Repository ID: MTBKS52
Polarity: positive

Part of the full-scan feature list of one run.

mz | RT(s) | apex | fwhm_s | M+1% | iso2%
100.513 | 683 | 2.7e1 | 19 | - | -
1043.458 | 683 | 1.6e1 | 4 | - | -
139.993 | 683 | 2.6e1 | 7 | - | -
436.133 | 683 | 2.2e1 | 3 | - | -
110.020 | 685 | 2.1e1 | 13 | - | -
130.971 | 685 | 1.8e1 | 6 | - | -
115.970 | 686 | 2.2e1 | 11 | - | -
559.134 | 687 | 6.1e1 | 4 | - | -
506.242 | 687 | 4.2e1 | 2 | - | -
501.249 | 687 | 2.1e1 | 6 | - | -
558.129 | 688 | 5.5e1 | 5 | - | -
315.180 | 688 | 4.7e1 | 5 | - | -
186.959 | 688 | 2.7e1 | 12 | - | -
211.038 | 688 | 1.6e1 | 4 | - | -
1009.419 | 688 | 8.4e1 | 4 | - | -
561.149 | 688 | 8.2e1 | 6 | - | -
259.197 | 688 | 7.0e1 | 6 | - | -
338.251 | 688 | 2.2e1 | 4 | - | -
955.496 | 689 | 9.0e1 | 2 | 43 | -
337.253 | 689 | 7.5e1 | 5 | - | -
561.140 | 689 | 6.4e1 | 5 | - | -
471.119 | 689 | 5.7e1 | 4 | - | -
1033.403 | 689 | 5.0e1 | 4 | 53 | -
1067.345 | 689 | 4.8e1 | 4 | - | -
993.426 | 689 | 2.8e1 | 4 | - | -
1004.444 | 689 | 1.9e1 | 6 | - | -
366.358 | 689 | 1.8e1 | 7 | - | -
534.176 | 689 | 4.6e1 | 4 | 38 | -
1069.353 | 689 | 3.3e1 | 5 | - | -
300.966 | 689 | 2.9e1 | 5 | - | -
508.239 | 690 | 7.7e1 | 5 | - | -
560.146 | 690 | 5.5e1 | 6 | - | -
1007.434 | 690 | 1.7e1 | 3 | - | -
1068.366 | 690 | 2.4e1 | 4 | - | -
535.188 | 690 | 2.1e1 | 4 | - | -
143.964 | 691 | 2.3e1 | 6 | - | -
524.598 | 691 | 1.8e1 | 4 | - | -
288.620 | 691 | 4.1e1 | 2 | - | -
619.204 | 691 | 3.5e1 | 2 | - | -
502.296 | 691 | 2.5e1 | 3 | - | -
413.182 | 691 | 2.4e1 | 8 | - | -
549.764 | 691 | 1.5e1 | 4 | - | -
543.289 | 692 | 8.9e1 | 3 | - | -
287.616 | 692 | 5.4e1 | 4 | - | -
808.391 | 692 | 1.4e1 | 3 | - | -
412.185 | 692 | 8.6e1 | 4 | - | -
548.257 | 692 | 5.6e1 | 3 | 64 | -
547.254 | 692 | 4.9e1 | 4 | - | -
289.615 | 692 | 2.4e1 | 3 | - | -
619.214 | 693 | 3.3e1 | 3 | 61 | -
115.967 | 693 | 2.0e1 | 4 | - | -
839.425 | 693 | 1.6e1 | 8 | - | -
130.972 | 694 | 1.8e1 | 5 | - | -
635.152 | 694 | 5.6e1 | 6 | - | -
632.163 | 694 | 2.5e1 | 7 | - | -
140.995 | 694 | 1.6e1 | 8 | - | -
601.219 | 695 | 3.4e1 | 6 | - | -
423.251 | 695 | 4.8e1 | 5 | - | -
1147.395 | 695 | 1.9e1 | 4 | - | -
542.242 | 696 | 6.7e1 | 3 | 67 | -
471.195 | 696 | 5.8e1 | 4 | 35 | -
501.247 | 696 | 4.9e1 | 5 | - | -
596.276 | 696 | 2.5e1 | 6 | - | -
511.217 | 696 | 8.8e1 | 4 | - | -
243.205 | 696 | 7.5e1 | 4 | 28 | -
800.363 | 696 | 7.4e1 | 2 | - | -
570.203 | 696 | 3.3e1 | 5 | - | -
309.013 | 696 | 2.5e1 | 5 | - | -
1083.440 | 696 | 2.4e1 | 5 | - | -
545.740 | 696 | 1.8e1 | 5 | - | -
515.285 | 697 | 8.2e1 | 4 | - | -
311.013 | 697 | 3.5e1 | 4 | - | -
536.731 | 697 | 1.5e1 | 4 | - | -
553.236 | 697 | 3.9e1 | 5 | - | -
286.105 | 697 | 3.0e1 | 3 | - | -
523.238 | 697 | 2.5e1 | 4 | - | -
128.955 | 697 | 2.1e1 | 11 | - | -
287.110 | 697 | 1.9e1 | 3 | - | -
229.138 | 698 | 2.3e1 | 4 | - | -
100.514 | 698 | 2.3e1 | 4 | - | -
158.003 | 698 | 2.7e1 | 5 | - | -
139.989 | 699 | 3.5e1 | 11 | - | -
158.962 | 700 | 5.7e1 | 29 | - | -
313.255 | 700 | 3.1e1 | 5 | - | -
839.438 | 700 | 1.7e1 | 4 | - | -
580.248 | 701 | 6.5e1 | 4 | 33 | -
650.166 | 701 | 3.9e1 | 3 | - | -
678.331 | 701 | 1.9e1 | 4 | - | -
652.172 | 701 | 1.7e1 | 4 | - | -
130.969 | 701 | 1.6e1 | 4 | - | -
110.021 | 702 | 2.8e1 | 19 | - | -
143.961 | 702 | 2.6e1 | 8 | - | -
186.962 | 702 | 3.3e1 | 5 | - | -
1193.494 | 702 | 1.9e1 | 5 | - | -
115.971 | 703 | 2.0e1 | 10 | - | -
184.984 | 704 | 2.8e1 | 7 | - | -
158.002 | 704 | 2.4e1 | 5 | - | -
139.988 | 704 | 4.1e1 | 8 | - | -
306.266 | 705 | 2.2e1 | 5 | - | -
478.258 | 706 | 3.6e1 | 6 | - | -
186.952 | 706 | 2.0e1 | 5 | - | -
261.216 | 706 | 1.7e1 | 3 | - | -
158.961 | 707 | 5.2e1 | 5 | - | -
1102.706 | 707 | 4.5e1 | 4 | - | -
1102.468 | 707 | 3.7e1 | 3 | 105 | -
140.997 | 707 | 1.7e1 | 6 | - | -
113.968 | 707 | 4.2e1 | 15 | - | -
1103.221 | 707 | 4.0e1 | 3 | - | -
1102.222 | 707 | 1.8e1 | 3 | - | -
1103.708 | 708 | 5.1e1 | 3 | - | -
1103.968 | 708 | 3.4e1 | 3 | - | -
100.513 | 708 | 3.0e1 | 8 | - | -
1104.210 | 708 | 3.0e1 | 3 | - | -
353.155 | 708 | 2.6e1 | 3 | - | -
1116.173 | 708 | 1.5e1 | 3 | - | -
454.266 | 708 | 7.7e1 | 3 | - | -
974.437 | 708 | 3.0e1 | 4 | - | -
494.297 | 709 | 3.8e1 | 4 | 21 | -
139.992 | 709 | 4.1e1 | 14 | - | -
184.980 | 709 | 2.9e1 | 5 | - | -
115.968 | 711 | 2.8e1 | 10 | - | -
158.964 | 711 | 4.8e1 | 10 | - | -
140.993 | 711 | 1.7e1 | 4 | - | -
112.521 | 712 | 1.9e1 | 11 | - | -
113.968 | 713 | 3.5e1 | 22 | - | -
253.037 | 713 | 2.4e1 | 5 | - | -
471.213 | 713 | 7.7e1 | 5 | - | -
253.041 | 713 | 3.1e1 | 3 | - | -
507.241 | 714 | 8.7e1 | 6 | - | -
939.412 | 714 | 5.8e1 | 4 | - | -
261.214 | 714 | 8.3e1 | 4 | - | -
507.233 | 714 | 7.6e1 | 5 | - | -
865.377 | 714 | 6.3e1 | 4 | - | -
487.123 | 714 | 3.4e1 | 3 | - | -
486.115 | 714 | 2.4e1 | 4 | - | -
111.524 | 715 | 2.9e1 | 34 | - | -
113.022 | 715 | 2.3e1 | 4 | - | -
563.153 | 715 | 1.9e1 | 6 | - | -
415.202 | 716 | 8.1e1 | 6 | - | -
337.262 | 716 | 2.4e1 | 6 | - | -
184.979 | 718 | 2.3e1 | 3 | - | -
113.016 | 718 | 2.0e1 | 6 | - | -
277.198 | 718 | 1.6e1 | 4 | - | -
545.344 | 718 | 6.2e1 | 3 | - | -
158.000 | 718 | 2.4e1 | 5 | - | -
572.395 | 719 | 1.7e1 | 5 | - | -
141.964 | 720 | 3.1e1 | 4 | - | -
143.962 | 721 | 2.6e1 | 7 | - | -
672.358 | 721 | 2.1e1 | 5 | - | -
130.970 | 721 | 1.4e1 | 9 | - | -
484.352 | 722 | 5.5e1 | 4 | - | -
679.347 | 722 | 2.3e1 | 6 | - | -
356.132 | 722 | 2.1e1 | 5 | - | -
445.288 | 722 | 7.2e1 | 4 | - | -
677.320 | 722 | 5.0e1 | 4 | - | -
184.984 | 723 | 3.2e1 | 6 | - | -
703.327 | 723 | 2.6e1 | 5 | - | -
314.229 | 723 | 1.6e1 | 4 | - | -
366.300 | 723 | 3.1e1 | 5 | - | -
410.323 | 723 | 3.0e1 | 5 | - | -
128.952 | 723 | 1.9e1 | 15 | - | -
379.286 | 724 | 5.5e1 | 4 | - | -
424.331 | 724 | 4.2e1 | 4 | - | -
380.307 | 724 | 6.0e1 | 5 | - | -
396.314 | 724 | 3.7e1 | 3 | - | -
110.023 | 724 | 2.9e1 | 19 | - | -
158.009 | 725 | 2.1e1 | 5 | - | -
165.989 | 725 | 1.5e1 | 7 | - | -
115.971 | 725 | 2.7e1 | 13 | - | -
143.966 | 725 | 2.6e1 | 5 | - | -
415.274 | 726 | 2.1e1 | 6 | - | -
141.961 | 727 | 4.0e1 | 7 | - | -
112.522 | 728 | 1.6e1 | 11 | - | -
130.973 | 728 | 1.4e1 | 7 | - | -
597.255 | 729 | 5.7e1 | 4 | - | -
262.134 | 729 | 4.8e1 | 4 | - | -
161.096 | 729 | 2.9e1 | 4 | - | -
186.969 | 730 | 2.2e1 | 4 | - | -
591.223 | 730 | 2.5e1 | 4 | - | -
839.415 | 730 | 2.2e1 | 7 | - | -
275.618 | 730 | 2.1e1 | 5 | - | -
298.131 | 730 | 2.1e1 | 3 | - | -
596.208 | 731 | 2.8e1 | 3 | - | -
598.233 | 731 | 4.3e1 | 3 | - | -
513.268 | 732 | 4.8e1 | 4 | - | -
276.622 | 732 | 2.3e1 | 3 | - | -
112.518 | 733 | 1.8e1 | 5 | - | -
113.020 | 733 | 1.7e1 | 2 | - | -
263.228 | 733 | 2.0e1 | 4 | - | -
336.250 | 733 | 1.9e1 | 4 | - | -
111.522 | 734 | 3.8e1 | 17 | - | -
115.967 | 734 | 2.5e1 | 9 | - | -
140.997 | 734 | 2.3e1 | 8 | - | -
415.193 | 734 | 4.2e1 | 2 | - | -
317.193 | 734 | 1.6e1 | 4 | - | -
295.216 | 735 | 3.9e1 | 4 | - | -
240.092 | 735 | 2.9e1 | 6 | - | -
113.966 | 735 | 2.8e1 | 7 | - | -
277.206 | 735 | 7.8e1 | 3 | - | -
289.625 | 735 | 2.2e1 | 5 | - | -
412.185 | 736 | 3.4e1 | 3 | - | -
415.201 | 736 | 4.6e1 | 5 | - | -
115.970 | 736 | 2.7e1 | 3 | - | -
111.985 | 737 | 1.4e1 | 5 | - | -
141.960 | 739 | 3.2e1 | 10 | - | -
140.999 | 740 | 2.3e1 | 3 | - | -
165.987 | 740 | 1.8e1 | 4 | - | -
112.522 | 741 | 2.4e1 | 10 | - | -
507.234 | 743 | 3.7e1 | 5 | - | -
529.225 | 743 | 4.5e1 | 5 | - | -
471.221 | 743 | 3.3e1 | 5 | - | -
840.440 | 743 | 1.4e1 | 7 | - | -
110.023 | 744 | 3.1e1 | 15 | - | -
158.001 | 744 | 2.0e1 | 4 | - | -
140.995 | 745 | 3.1e1 | 12 | - | -
839.423 | 745 | 2.3e1 | 8 | - | -
143.961 | 748 | 3.8e1 | 3 | - | -
137.965 | 748 | 1.5e1 | 3 | - | -
158.004 | 748 | 1.8e1 | 8 | - | -
263.225 | 750 | 3.0e1 | 3 | - | -
539.285 | 750 | 5.0e1 | 4 | - | -
143.964 | 751 | 3.7e1 | 3 | - | -
544.296 | 752 | 3.1e1 | 3 | 32 | -
433.216 | 752 | 1.7e1 | 6 | - | -
112.520 | 754 | 2.6e1 | 10 | - | -
154.979 | 754 | 1.6e1 | 5 | - | -
149.024 | 755 | 7.2e1 | 5 | - | -
128.953 | 755 | 1.6e1 | 10 | - | -
142.988 | 755 | 1.4e1 | 7 | - | -
524.270 | 756 | 5.6e1 | 5 | - | -
301.128 | 756 | 3.8e1 | 2 | - | -
525.256 | 756 | 1.5e1 | 4 | - | -
340.344 | 756 | 1.8e1 | 5 | - | -
143.960 | 757 | 3.6e1 | 6 | - | -
112.523 | 757 | 1.9e1 | 5 | - | -
158.962 | 757 | 4.3e1 | 15 | - | -
113.967 | 757 | 2.8e1 | 9 | - | -
101.075 | 757 | 1.8e1 | 23 | - | -
335.237 | 758 | 2.3e1 | 7 | - | -
141.959 | 759 | 3.0e1 | 4 | - | -
563.235 | 760 | 1.6e1 | 7 | - | -
165.985 | 761 | 1.9e1 | 2 | - | -
580.275 | 762 | 3.3e1 | 2 | - | -
581.271 | 762 | 1.9e1 | 5 | - | -
546.275 | 763 | 9.3e1 | 4 | - | -
141.965 | 763 | 3.6e1 | 5 | - | -
113.018 | 763 | 2.3e1 | 9 | - | -
137.966 | 763 | 1.8e1 | 4 | - | -
115.969 | 764 | 3.2e1 | 13 | - | -
545.344 | 764 | 2.0e1 | 4 | - | -
241.871 | 764 | 1.5e1 | 5 | - | -
110.021 | 764 | 2.7e1 | 11 | - | -
165.991 | 764 | 1.6e1 | 3 | - | -
839.421 | 765 | 2.9e1 | 4 | - | -
139.990 | 765 | 6.1e1 | 47 | - | -
140.997 | 765 | 3.2e1 | 13 | - | -
622.320 | 766 | 7.3e1 | 5 | - | -
158.003 | 766 | 2.1e1 | 11 | - | -
145.954 | 766 | 2.1e1 | 19 | - | -
303.676 | 766 | 3.8e1 | 5 | - | -
143.964 | 767 | 3.6e1 | 6 | - | -
184.984 | 768 | 4.4e1 | 8 | - | -
813.391 | 768 | 2.0e1 | 4 | - | -
223.984 | 768 | 1.5e1 | 4 | - | -
182.965 | 768 | 3.1e1 | 5 | - | -
165.987 | 768 | 1.9e1 | 7 | - | -
158.964 | 769 | 3.2e1 | 8 | - | -
100.015 | 769 | 1.5e1 | 4 | - | -
335.244 | 770 | 5.5e1 | 6 | - | -
158.000 | 770 | 1.6e1 | 6 | - | -
471.221 | 771 | 3.7e1 | 7 | - | -
113.967 | 771 | 2.9e1 | 19 | - | -
112.520 | 771 | 2.7e1 | 13 | - | -
489.229 | 772 | 4.3e1 | 5 | 31 | -
839.419 | 772 | 3.1e1 | 17 | - | -
113.014 | 773 | 1.5e1 | 5 | - | -
140.999 | 773 | 2.3e1 | 4 | - | -
339.139 | 773 | 1.9e1 | 5 | - | -
529.211 | 773 | 1.4e1 | 2 | - | -
565.165 | 774 | 7.1e1 | 7 | - | -
302.962 | 774 | 2.4e1 | 8 | - | -
483.092 | 774 | 1.6e1 | 5 | - | -
532.229 | 774 | 4.8e1 | 5 | - | -
101.073 | 774 | 1.5e1 | 3 | - | -
473.234 | 775 | 8.5e1 | 4 | - | -
563.170 | 775 | 4.1e1 | 5 | - | -
300.970 | 775 | 1.9e1 | 4 | - | -
564.157 | 775 | 1.5e1 | 3 | - | -
100.019 | 775 | 1.4e1 | 3 | - | -
1017.468 | 775 | 5.3e1 | 4 | - | -
566.171 | 775 | 3.6e1 | 4 | - | -
567.162 | 775 | 2.9e1 | 5 | - | -
263.228 | 775 | 2.4e1 | 4 | - | -
562.164 | 775 | 2.4e1 | 7 | - | -
1039.438 | 775 | 1.5e1 | 4 | - | -
112.520 | 776 | 1.8e1 | 3 | - | -
243.883 | 776 | 1.5e1 | 4 | - | -
340.336 | 777 | 3.2e1 | 11 | - | -
269.170 | 777 | 1.6e1 | 4 | - | -
140.996 | 777 | 2.6e1 | 9 | - | -
128.953 | 778 | 1.6e1 | 14 | - | -
497.280 | 779 | 3.9e1 | 3 | - | -
511.310 | 779 | 3.1e1 | 3 | - | -
184.983 | 779 | 5.0e1 | 17 | - | -
182.965 | 779 | 3.0e1 | 5 | - | -
115.968 | 779 | 2.9e1 | 14 | - | -
747.361 | 780 | 8.6e1 | 4 | - | -
812.397 | 780 | 6.9e1 | 4 | - | -
926.349 | 780 | 3.3e1 | 4 | - | -
693.412 | 781 | 7.2e1 | 5 | - | -
901.402 | 781 | 6.1e1 | 2 | - | -
588.332 | 781 | 5.0e1 | 5 | - | -
111.523 | 781 | 4.7e1 | 38 | - | -
875.434 | 781 | 2.9e1 | 4 | - | -
839.432 | 781 | 2.6e1 | 13 | - | -
464.699 | 781 | 2.0e1 | 4 | - | -
1029.300 | 781 | 1.5e1 | 4 | - | -
609.318 | 781 | 1.5e1 | 4 | - | -
335.241 | 781 | 6.7e1 | 5 | 36 | -
588.318 | 781 | 5.2e1 | 4 | - | -
875.455 | 781 | 3.8e1 | 5 | - | -
622.324 | 781 | 3.0e1 | 4 | - | -
694.400 | 781 | 2.8e1 | 4 | - | -
273.071 | 781 | 2.8e1 | 4 | - | -
667.355 | 782 | 1.5e1 | 3 | - | -
113.018 | 783 | 2.6e1 | 22 | - | -
110.019 | 783 | 2.4e1 | 6 | - | -
139.989 | 784 | 6.5e1 | 15 | - | -
142.992 | 784 | 1.8e1 | 8 | - | -
183.134 | 784 | 1.8e1 | 4 | - | -
383.247 | 785 | 1.5e1 | 3 | - | -
391.160 | 786 | 1.9e1 | 5 | - | -
742.405 | 786 | 5.0e1 | 5 | - | -
743.422 | 786 | 2.0e1 | 5 | - | -
165.983 | 786 | 1.6e1 | 3 | - | -
466.191 | 787 | 7.7e1 | 5 | - | -
550.377 | 787 | 6.0e1 | 3 | - | -
464.175 | 787 | 3.7e1 | 6 | - | -
158.962 | 787 | 3.1e1 | 3 | - | -
279.186 | 788 | 5.3e1 | 6 | - | -
154.969 | 788 | 1.7e1 | 3 | - | -
110.023 | 789 | 1.7e1 | 8 | - | -
165.986 | 790 | 1.7e1 | 4 | - | -
100.015 | 790 | 1.6e1 | 6 | - | -
340.339 | 790 | 1.8e1 | 3 | - | -
139.991 | 791 | 6.7e1 | 3 | - | -
143.962 | 791 | 4.1e1 | 17 | - | -
381.032 | 791 | 1.9e1 | 4 | - | -
923.340 | 791 | 1.8e1 | 4 | - | -
925.328 | 791 | 3.4e1 | 4 | - | -
101.078 | 791 | 1.4e1 | 10 | - | -
530.145 | 792 | 2.0e1 | 4 | - | -
418.214 | 792 | 6.5e1 | 8 | - | -
245.217 | 792 | 2.5e1 | 3 | - | -
839.421 | 792 | 2.5e1 | 5 | - | -
269.163 | 792 | 2.2e1 | 6 | - | -
593.052 | 792 | 1.8e1 | 8 | - | -
507.300 | 792 | 1.8e1 | 5 | - | -
113.966 | 793 | 1.6e1 | 4 | - | -
493.133 | 793 | 5.8e1 | 9 | - | -
155.011 | 793 | 2.2e1 | 6 | - | -
436.224 | 794 | 4.9e1 | 6 | - | -
927.340 | 794 | 1.7e1 | 3 | - | -
263.229 | 795 | 7.9e1 | 5 | - | -
269.959 | 795 | 1.5e1 | 5 | - | -
340.341 | 796 | 1.6e1 | 5 | - | -
515.292 | 796 | 2.5e1 | 4 | - | -
263.226 | 797 | 6.2e1 | 7 | - | -
143.963 | 797 | 3.5e1 | 5 | - | -
111.523 | 798 | 3.9e1 | 17 | - | -
457.207 | 799 | 8.1e1 | 2 | - | -
158.962 | 799 | 2.4e1 | 16 | - | -
435.230 | 799 | 8.2e1 | 6 | - | -
184.983 | 799 | 4.2e1 | 4 | - | -
101.075 | 799 | 1.9e1 | 7 | - | -
140.994 | 800 | 3.2e1 | 14 | - | -
243.882 | 800 | 2.6e1 | 8 | - | -
839.411 | 800 | 2.2e1 | 4 | - | -
241.879 | 800 | 1.6e1 | 7 | - | -
143.963 | 800 | 4.1e1 | 3 | - | -
112.520 | 800 | 3.1e1 | 12 | - | -
869.399 | 801 | 2.1e1 | 3 | - | -
353.249 | 802 | 8.5e1 | 4 | 27 | -
555.243 | 803 | 2.2e1 | 4 | - | -
186.980 | 803 | 2.3e1 | 3 | - | -
110.021 | 803 | 2.0e1 | 18 | - | -
101.078 | 803 | 1.8e1 | 7 | - | -
749.394 | 804 | 3.8e1 | 5 | - | -
271.587 | 804 | 1.6e1 | 4 | - | -
536.143 | 805 | 4.6e1 | 3 | - | -
338.263 | 805 | 4.2e1 | 3 | - | -
112.523 | 805 | 1.8e1 | 5 | - | -
918.438 | 805 | 5.4e1 | 9 | 28 | -
712.157 | 805 | 3.0e1 | 3 | - | -
143.960 | 805 | 2.9e1 | 3 | - | -
304.957 | 806 | 6.3e1 | 4 | - | -
269.086 | 806 | 2.9e1 | 5 | - | -
539.649 | 806 | 2.5e1 | 5 | - | -
113.016 | 806 | 2.3e1 | 6 | - | -
537.642 | 806 | 1.9e1 | 5 | - | -
